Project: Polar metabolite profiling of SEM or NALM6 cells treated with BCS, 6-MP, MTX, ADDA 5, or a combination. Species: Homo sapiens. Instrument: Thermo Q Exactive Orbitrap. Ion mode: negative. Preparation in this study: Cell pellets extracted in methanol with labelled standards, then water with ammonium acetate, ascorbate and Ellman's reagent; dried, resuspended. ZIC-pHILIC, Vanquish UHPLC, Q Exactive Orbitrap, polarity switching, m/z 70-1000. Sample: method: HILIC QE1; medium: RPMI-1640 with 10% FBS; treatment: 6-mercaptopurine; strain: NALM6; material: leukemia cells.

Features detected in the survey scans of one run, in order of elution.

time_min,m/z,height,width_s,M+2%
7.33,332.032,7.5e5,4,-
7.33,426.938,7.4e5,10,-
7.33,291.084,7.3e5,8,-
7.33,119.035,7.2e5,8,-
7.33,465.070,7.1e5,5,-
7.33,241.047,6.8e5,4,-
7.33,292.068,6.7e5,8,-
7.33,364.058,6.5e5,5,-
7.33,380.037,6.3e5,4,-
7.33,275.014,6.2e5,3,-
7.33,467.054,5.1e5,11,-
7.33,405.068,4.9e5,8,-
7.33,259.057,4.9e5,5,-
7.33,304.036,4.9e5,5,-
7.33,269.880,4.8e5,5,-
7.33,311.063,4.8e5,5,-
7.33,318.084,4.6e5,5,-
7.33,259.027,4.5e5,5,-
7.35,305.016,5.7e6,4,-
7.35,141.020,2.2e6,10,-
7.35,365.054,2.0e6,5,-
7.35,155.993,1.9e6,11,-
7.35,184.025,1.7e6,13,-
7.35,112.988,1.7e6,18,-
7.35,140.983,1.4e6,23,-
7.35,222.992,1.4e6,4,-
7.35,307.031,1.3e6,5,-
7.35,229.977,1.1e6,9,-
7.35,276.988,1.0e6,5,-
7.35,226.013,1.0e6,5,-
7.35,166.015,7.8e5,18,-
7.35,245.031,7.6e5,6,-
7.35,198.005,7.2e5,11,-
7.35,198.986,7.1e5,6,-
7.35,232.047,6.9e5,3,-
7.35,289.021,6.6e5,4,-
7.35,367.033,6.2e5,11,-
7.35,349.023,6.2e5,8,-
7.35,350.976,6.1e5,8,-
7.35,172.025,5.4e5,8,-
7.35,352.042,5.3e5,8,-
7.35,273.026,5.3e5,5,-
7.35,248.078,4.7e5,6,-
7.35,337.014,4.7e5,4,-
7.35,314.021,4.7e5,6,-
7.35,228.009,4.4e5,3,-
7.38,91.727,4.7e5,14,-
7.41,366.971,1.4e6,9,-
7.43,379.033,5.2e6,3,-
7.43,145.061,4.1e6,11,-
7.43,344.032,2.2e6,3,-
7.43,283.988,2.1e6,3,-
7.43,222.992,2.0e6,3,-
7.43,307.031,2.0e6,3,-
7.43,361.023,1.9e6,3,-
7.43,249.026,1.5e6,3,-
7.43,378.037,1.5e6,3,-
7.43,273.026,1.2e6,5,-
7.43,371.048,1.1e6,3,-
7.43,298.026,9.7e5,4,-
7.43,273.073,8.5e5,10,-
7.43,293.052,8.4e5,3,-
7.43,397.964,8.1e5,4,-
7.43,355.053,7.8e5,3,-
7.43,86.001,6.9e5,10,-
7.43,360.027,6.5e5,4,-
7.43,274.057,6.5e5,3,-
7.43,310.050,6.3e5,4,-
7.43,276.073,5.6e5,9,-
7.43,321.066,5.4e5,4,-
7.43,248.974,5.3e5,5,-
7.43,353.073,5.2e5,4,-
7.43,300.026,5.1e5,4,-
7.43,297.007,5.1e5,4,-
7.43,306.019,4.9e5,4,-
7.43,378.049,4.6e5,4,-
7.43,375.999,4.5e5,5,-
7.43,271.877,4.5e5,4,-
7.43,288.041,4.4e5,4,-
7.43,343.972,4.4e5,4,-
7.49,152.996,1.3e6,26,-
7.49,402.118,9.6e5,5,-
7.49,367.033,6.9e5,4,-
7.51,197.808,6.3e6,10,-
7.51,292.040,5.0e6,3,-
7.51,390.037,3.7e6,4,-
7.51,216.994,2.3e6,21,-
7.51,247.046,2.2e6,5,-
7.51,222.992,2.1e6,4,-
7.51,309.047,1.7e6,3,-
7.51,294.070,1.6e6,4,-
7.51,277.057,1.5e6,5,-
7.51,235.046,1.3e6,6,-
7.51,178.975,1.1e6,23,-
7.51,206.031,1.0e6,16,-
7.51,307.031,1.0e6,3,-
7.51,302.052,9.5e5,5,-
7.51,276.988,9.2e5,3,-
7.51,134.046,8.7e5,10,-
7.51,245.031,8.7e5,4,-
